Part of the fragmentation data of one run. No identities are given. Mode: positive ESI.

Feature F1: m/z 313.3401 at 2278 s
[222.054, 22]
[295.237, 100]
[297.142, 5]

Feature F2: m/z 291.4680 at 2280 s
[203.150, 10]
[217.135, 30]
[218.117, 4]
[221.142, 4]
[235.138, 100]
[235.295, 7]
[273.186, 19]
[275.129, 31]

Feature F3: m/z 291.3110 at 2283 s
[203.048, 9]
[215.180, 9]
[217.183, 46]
[219.180, 6]
[235.177, 100]
[236.106, 15]
[257.162, 6]
[273.171, 44]
[275.175, 39]

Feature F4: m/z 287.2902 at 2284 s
[212.154, 9]
[230.984, 7]
[245.046, 100]
[273.149, 7]
[282.914, 11]

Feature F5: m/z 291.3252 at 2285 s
[203.086, 4]
[217.099, 65]
[219.086, 7]
[221.109, 7]
[231.086, 10]
[234.084, 3]
[235.123, 100]
[235.290, 22]
[236.155, 5]
[273.246, 53]
[281.148, 5]

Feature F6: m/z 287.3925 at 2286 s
[230.990, 7]
[244.977, 100]
[269.179, 7]

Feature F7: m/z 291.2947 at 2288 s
[206.960, 6]
[217.095, 58]
[219.130, 22]
[231.210, 7]
[235.178, 100]
[245.086, 18]
[257.178, 5]
[273.210, 30]
[275.210, 5]

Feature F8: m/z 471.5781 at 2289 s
[251.142, 4]
[295.113, 28]
[313.122, 72]
[314.097, 9]
[327.133, 10]
[371.139, 100]
[372.194, 10]

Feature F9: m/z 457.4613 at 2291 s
[200.142, 4]
[245.993, 5]
[313.152, 100]
[314.098, 10]
[369.221, 39]
[370.155, 5]
[396.166, 5]
[438.518, 5]
[439.368, 7]

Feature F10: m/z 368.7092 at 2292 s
[252.991, 27]
[268.118, 13]
[269.117, 27]
[285.992, 46]
[294.241, 30]
[350.075, 100]
[351.211, 54]

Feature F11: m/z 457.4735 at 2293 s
[313.109, 100]
[314.124, 11]
[369.200, 40]
[369.368, 6]
[370.257, 4]

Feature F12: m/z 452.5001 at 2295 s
[261.109, 4]
[317.163, 100]
[318.166, 14]
[435.251, 27]
[436.255, 5]

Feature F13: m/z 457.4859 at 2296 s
[313.146, 100]
[314.161, 14]
[369.166, 37]
[370.085, 6]
[370.336, 5]

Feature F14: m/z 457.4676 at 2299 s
[313.122, 100]
[314.150, 11]
[369.189, 25]

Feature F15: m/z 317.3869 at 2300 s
[217.086, 6]
[261.043, 100]
[261.234, 4]

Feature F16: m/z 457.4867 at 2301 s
[313.139, 100]
[314.236, 11]
[369.250, 42]
[370.180, 6]

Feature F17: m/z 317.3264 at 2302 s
[217.109, 13]
[261.055, 100]
[262.211, 10]
[273.155, 10]

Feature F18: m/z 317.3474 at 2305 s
[216.992, 21]
[261.099, 100]
[262.117, 3]

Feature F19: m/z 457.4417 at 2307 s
[313.164, 100]
[314.123, 15]
[369.206, 34]
[370.090, 7]

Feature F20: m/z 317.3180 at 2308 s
[201.055, 16]
[217.052, 6]
[229.054, 8]
[255.086, 33]
[261.032, 100]
[261.212, 26]

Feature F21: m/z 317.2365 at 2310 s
[201.023, 19]
[261.082, 100]

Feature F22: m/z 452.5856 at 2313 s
[217.008, 3]
[317.150, 100]
[318.191, 14]
[435.281, 23]
[436.306, 4]

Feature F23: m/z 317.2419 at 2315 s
[261.117, 98]
[262.023, 100]

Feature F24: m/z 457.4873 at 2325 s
[277.023, 4]
[313.133, 100]
[314.093, 14]
[369.260, 84]
[370.287, 15]
[379.426, 10]

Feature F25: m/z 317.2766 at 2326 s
[261.085, 100]

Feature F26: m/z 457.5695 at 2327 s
[226.054, 3]
[313.141, 100]
[314.149, 12]
[327.961, 4]
[369.184, 20]
[369.352, 3]

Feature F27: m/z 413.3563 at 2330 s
[207.086, 10]
[212.992, 6]
[269.079, 14]
[313.178, 100]
[314.147, 10]
[355.180, 11]
[367.305, 4]
[379.210, 5]
[399.087, 10]

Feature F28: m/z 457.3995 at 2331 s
[262.804, 3]
[313.102, 100]
[314.115, 12]
[339.179, 7]
[369.198, 21]
[370.247, 3]

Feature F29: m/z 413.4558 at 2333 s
[213.117, 10]
[269.023, 18]
[313.156, 100]
[314.221, 7]
[324.304, 6]
[355.023, 3]
[395.335, 3]
[396.164, 12]

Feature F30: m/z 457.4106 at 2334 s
[263.028, 9]
[313.151, 100]
[314.153, 20]
[368.711, 7]
[369.230, 40]
[370.186, 8]
[412.430, 3]
[440.180, 3]

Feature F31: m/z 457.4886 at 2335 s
[263.012, 17]
[264.016, 5]
[313.152, 100]
[314.182, 11]
[362.398, 3]
[369.199, 46]
[370.218, 4]
[398.177, 4]
[421.219, 3]

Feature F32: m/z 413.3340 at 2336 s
[206.961, 5]
[268.981, 16]
[272.086, 12]
[301.085, 3]
[305.304, 8]
[311.224, 11]
[313.133, 100]
[333.273, 4]
[349.211, 5]
[377.241, 3]
[394.399, 7]
[395.211, 20]

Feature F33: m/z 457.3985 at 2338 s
[212.992, 4]
[262.996, 26]
[309.192, 6]
[313.119, 100]
[314.134, 11]
[351.149, 5]
[369.229, 49]
[370.164, 6]
[378.464, 3]
[396.394, 7]
[399.367, 4]
[439.123, 5]

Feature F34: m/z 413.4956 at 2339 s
[213.023, 7]
[217.930, 4]
[231.086, 7]
[234.086, 11]
[241.241, 4]
[262.148, 5]
[268.055, 8]
[269.117, 10]
[301.166, 17]
[307.086, 7]
[313.104, 100]
[314.087, 13]
[325.211, 10]
[341.055, 8]
[395.399, 19]
[397.305, 13]
[403.742, 13]

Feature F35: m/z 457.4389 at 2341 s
[227.179, 4]
[263.001, 14]
[282.930, 3]
[313.163, 100]
[369.172, 31]
[396.382, 10]
[439.359, 8]

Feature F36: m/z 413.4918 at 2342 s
[204.930, 5]
[215.032, 7]
[238.992, 5]
[241.179, 16]
[247.117, 5]
[265.244, 6]
[269.100, 5]
[277.180, 8]
[283.273, 5]
[284.180, 4]
[292.117, 7]
[300.972, 4]
[301.160, 4]
[312.305, 16]
[313.197, 100]
[314.192, 11]
[329.086, 9]
[331.242, 5]
[352.299, 11]
[353.111, 11]
[354.179, 4]
[355.127, 22]
[370.304, 7]
[377.383, 16]
[379.117, 9]
[395.292, 60]
[396.304, 5]
[408.055, 9]

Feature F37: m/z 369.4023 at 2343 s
[225.027, 6]
[225.897, 3]
[245.242, 5]
[263.211, 10]
[279.211, 6]
[281.210, 6]
[299.211, 6]
[311.116, 4]
[313.135, 100]
[314.151, 6]
[322.273, 3]
[324.325, 15]
[333.117, 4]
[350.211, 6]
[351.285, 15]

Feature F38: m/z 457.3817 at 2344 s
[258.054, 4]
[262.994, 22]
[313.137, 100]
[314.064, 19]
[321.179, 6]
[338.180, 7]
[341.160, 3]
[347.305, 4]
[354.117, 3]
[356.242, 4]
[369.213, 49]
[370.228, 10]
[396.321, 10]
[397.217, 4]
[397.407, 5]
[400.117, 4]
[406.055, 4]
[412.202, 4]
[414.056, 3]
[422.261, 4]
[426.213, 4]
[438.249, 7]
[438.506, 3]
[439.250, 6]
[440.367, 9]
[449.242, 5]

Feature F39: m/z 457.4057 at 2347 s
[240.211, 5]
[263.042, 13]
[276.990, 4]
[301.164, 6]
[313.154, 100]
[314.125, 30]
[315.086, 4]
[356.118, 4]
[369.216, 44]
[370.081, 3]
[373.180, 5]
[410.367, 5]
[424.127, 6]
[438.246, 5]
[438.444, 3]
[439.272, 10]
[440.328, 4]

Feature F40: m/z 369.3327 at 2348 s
[200.836, 21]
[217.086, 30]
[224.995, 18]
[313.112, 100]
[313.307, 6]
[313.711, 9]
[314.156, 19]
[325.301, 3]
[359.742, 7]

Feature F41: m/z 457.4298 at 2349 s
[240.024, 3]
[263.005, 29]
[277.091, 9]
[313.155, 100]
[314.188, 6]
[338.654, 6]
[369.181, 50]
[370.217, 5]
[400.305, 3]
[419.132, 4]
[427.305, 3]
[438.325, 18]
[439.235, 4]
[440.267, 7]

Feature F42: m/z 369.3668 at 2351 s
[225.116, 5]
[313.124, 100]
[314.086, 10]
[324.293, 28]
[325.367, 8]
[337.179, 5]

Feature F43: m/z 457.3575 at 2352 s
[262.970, 13]
[263.258, 3]
[281.055, 7]
[286.197, 4]
[292.180, 4]
[311.148, 6]
[313.126, 100]
[314.164, 9]
[339.315, 4]
[343.211, 3]
[355.337, 3]
[356.304, 4]
[361.180, 6]
[369.201, 29]
[370.186, 12]
[413.293, 7]
[428.211, 4]
[438.259, 3]
[439.285, 17]
[449.211, 7]

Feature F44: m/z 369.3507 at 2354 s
[213.114, 3]
[228.086, 9]
[235.086, 8]
[259.103, 8]
[263.179, 9]
[267.024, 6]
[276.991, 5]
[313.141, 100]
[314.163, 14]
[319.211, 5]
[324.284, 49]
[351.196, 4]

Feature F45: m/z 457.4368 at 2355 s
[263.065, 13]
[277.104, 3]
[313.127, 100]
[314.150, 11]
[368.156, 4]
[369.207, 36]
[371.898, 3]
[378.242, 5]
[381.087, 3]
[396.167, 5]
[399.335, 3]
[421.253, 9]
[438.303, 18]
[439.328, 16]
[440.292, 4]
[449.306, 3]

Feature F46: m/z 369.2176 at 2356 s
[209.117, 8]
[236.086, 9]
[258.773, 9]
[283.023, 10]
[305.180, 7]
[313.152, 100]
[314.183, 10]
[324.263, 41]
[325.303, 6]
[327.211, 11]
[331.211, 5]
[333.211, 14]
[350.272, 7]
[351.237, 30]

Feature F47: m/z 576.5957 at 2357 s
[209.066, 5]
[221.158, 3]
[235.096, 10]
[255.139, 7]
[277.211, 51]
[278.207, 8]
[279.116, 3]
[321.191, 14]
[323.197, 3]
[359.154, 3]
[447.277, 16]
[471.344, 4]
[559.380, 100]
[560.369, 19]

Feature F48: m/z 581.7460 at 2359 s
[200.084, 5]
[213.037, 3]
[215.083, 5]
[227.073, 3]
[243.059, 21]
[257.118, 9]
[259.053, 7]
[271.126, 20]
[287.168, 8]
[303.119, 5]
[315.163, 9]
[331.155, 61]
[332.170, 4]
[347.203, 9]
[375.195, 14]
[425.273, 3]
[469.212, 47]
[470.234, 6]
[509.297, 100]
[510.265, 22]
[523.285, 5]
[551.306, 3]

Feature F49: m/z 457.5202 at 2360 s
[224.117, 5]
[234.978, 4]
[249.052, 6]
[252.117, 5]
[263.061, 30]
[313.132, 100]
[314.211, 7]
[325.211, 9]
[369.186, 19]
[370.154, 6]
[373.211, 5]
[388.782, 5]
[399.898, 6]
[400.185, 5]
[410.680, 6]
[411.131, 4]
[413.055, 6]
[420.242, 4]
[421.200, 5]
[422.242, 5]
[439.332, 10]
[440.273, 10]

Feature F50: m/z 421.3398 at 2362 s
[202.947, 10]
[220.976, 15]
[321.117, 100]
[322.123, 7]

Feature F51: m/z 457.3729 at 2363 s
[240.898, 4]
[248.117, 8]
[248.929, 3]
[255.242, 5]
[258.086, 4]
[262.086, 8]
[262.960, 39]
[263.100, 8]
[269.117, 14]
[279.023, 4]
[286.118, 6]
[313.156, 100]
[314.171, 10]
[315.273, 3]
[317.131, 13]
[323.148, 3]
[335.117, 5]
[336.210, 3]
[369.196, 46]
[372.804, 5]
[373.055, 5]
[414.167, 13]
[415.179, 6]
[420.212, 6]
[438.236, 20]
[439.301, 34]
[439.898, 14]
[449.245, 7]

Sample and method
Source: Salinispora
Acquired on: amaZon X
Preparation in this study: Crude extracts of Salinispora cultures analysed by LC-MS/MS in positive mode on an amaZon X ion-trap instrument.
Sample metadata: method: positive mode, amaZon X ion trap; material: crude extract of culture
Project: Salinispora species from Brazil
Keywords: Salinispora, saliniketal
MassIVE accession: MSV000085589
